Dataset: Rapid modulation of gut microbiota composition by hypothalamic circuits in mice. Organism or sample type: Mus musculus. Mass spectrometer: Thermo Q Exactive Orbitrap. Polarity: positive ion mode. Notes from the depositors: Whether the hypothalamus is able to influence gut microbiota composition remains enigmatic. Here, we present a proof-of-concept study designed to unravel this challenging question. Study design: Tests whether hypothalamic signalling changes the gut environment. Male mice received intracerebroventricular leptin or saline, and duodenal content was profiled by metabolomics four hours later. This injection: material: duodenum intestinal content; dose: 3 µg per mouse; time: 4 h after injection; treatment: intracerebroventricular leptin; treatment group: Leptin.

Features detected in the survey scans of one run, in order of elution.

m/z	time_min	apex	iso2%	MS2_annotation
83.0603	0.21	5.3e7	-
81.0448	0.27	1.5e7	-
95.0603	0.27	7.0e6	-	C5H7N2+
81.0448	0.70	1.4e7	-
83.0604	0.81	4.3e7	-
680.4798	0.87	4.4e6	-
520.5083	0.92	2.5e6	-	C34H66NO2+
228.1957	0.92	2.4e6	-	C13H26NO2+
244.1906	0.92	1.9e6	-	C13H26NO3+
369.3512	0.92	1.6e6	-	C27H45+
207.1591	0.98	2.0e6	-
83.0603	1.04	1.3e8	-
84.0637	1.04	6.4e6	-
152.1069	1.15	5.5e6	-	C9H14NO+
201.1232	1.15	2.0e6	-	C9H17N2O3+
215.1389	1.15	1.9e6	-	C10H19N2O3+
130.0862	1.21	2.8e6	-	C6H12NO2+
595.3486	1.26	1.9e7	8
593.3327	1.26	3.4e6	-
124.0585	1.32	7.8e6	-
275.1420	1.32	6.5e6	-
374.2101	1.32	1.9e6	-
261.1264	1.37	2.1e6	-
95.0603	1.43	6.6e6	-	C5H7N2+
195.1227	1.43	3.8e6	-
140.1069	1.43	1.7e6	-	C8H14NO+
233.0952	1.48	5.1e6	-	C9H17N2O3S+
256.1751	1.48	2.0e6	-
321.1474	1.48	1.9e6	-
123.0551	1.54	6.8e8	-
219.0794	1.54	4.1e7	-
834.6077	1.54	3.9e7	-
531.3419	1.54	2.0e7	-
426.3203	1.54	9.4e6	-
373.2728	1.54	5.9e6	-
124.0522	1.54	5.1e6	-
355.2622	1.54	2.4e6	-
205.0640	1.59	4.2e6	4	C7H13N2O3S+
424.3051	1.59	2.7e6	-
832.5919	1.59	2.6e6	-
296.1348	1.59	2.3e6	-	N6,N6-Dimethyladenosine, C12H17N5O4 [M+H]+
263.1056	1.65	1.6e6	-	C10H19N2O4S+
220.1178	1.70	1.3e7	-	pantothenic acid, C9H17NO5 [M+H]+
542.3543	1.70	2.4e6	-
187.1076	1.70	2.3e6	-	C8H15N2O3+
716.5665	1.76	2.0e6	-	C40H77NO9 [M+H]+
153.0658	1.82	1.9e7	-	C7H9N2O2+
486.2377	1.82	5.3e6	-
177.0657	1.82	2.2e6	-
203.1025	1.87	8.9e6	1
95.0603	1.87	6.6e6	-	C5H7N2+
373.2075	1.87	2.1e6	-	C16H29N4O6+
83.0603	1.93	7.0e7	-
81.0448	1.93	1.4e7	-	C4H5N2+
190.0895	1.93	3.2e6	-	C8H16NO2S+
114.0661	1.93	2.4e6	-
330.2018	1.93	2.3e6	-
300.1913	1.93	2.1e6	-
132.1018	1.93	1.8e6	-
183.0763	2.03	6.6e6	-	C8H11N2O3+
429.2703	2.03	4.8e6	-
156.1018	2.03	2.4e6	-	C8H14NO2+
534.2587	2.14	3.0e6	-	C22H40N5O8S+
669.4137	2.14	2.7e6	11	C35H61N2O8S+
474.2377	2.20	5.5e6	-
734.5768	2.25	2.0e6	11	C40H79NO10 [M+H]+
456.2811	2.31	2.8e6	-
83.0603	2.36	6.3e7	-
86.0599	2.36	4.8e6	-
231.1337	2.36	3.7e6	-
144.9821	2.36	2.1e6	-
248.1139	2.36	2.0e6	-	C11H14N5O2+
345.1764	2.53	8.3e6	2
362.2028	2.53	1.8e6	-
170.0811	2.64	3.7e6	-	C8H12NO3+
224.0835	2.64	2.9e6	28	C12H15ClNO+
515.3147	2.69	4.2e6	-
150.0583	2.75	6.3e6	-
483.3425	2.75	4.9e6	5
466.3159	2.75	2.4e6	5
331.2045	2.75	2.2e6	4
144.9821	2.75	2.0e6	-
217.1181	2.86	3.5e6	-	2,5-Bis(acetylamino)pentanoic acid, C9H16N2O4 [M+H]+
162.0582	2.91	8.5e7	5	C6H12NO2S+
166.0652	2.91	9.7e6	5
81.0448	2.97	1.3e7	-	C4H5N2+
208.0602	3.02	2.1e6	-	C10H10NO4+
130.0862	3.02	1.6e6	-	C6H12NO2+
83.0603	3.08	8.6e7	-
81.0447	3.08	1.5e7	-	C4H5N2+
326.3775	3.08	1.2e7	-
95.0603	3.08	7.2e6	-	C5H7N2+
332.3305	3.13	2.4e8	3	C23H42N [M]+
531.3092	3.13	6.7e6	4
84.0636	3.13	4.5e6	-
360.3615	3.13	2.5e6	-	C25H46N [M]+
304.2995	3.19	8.6e8	2	C21H38N [M]+
83.0603	3.19	9.5e7	-
91.0533	3.19	1.3e7	-
76.0735	3.19	2.1e6	-
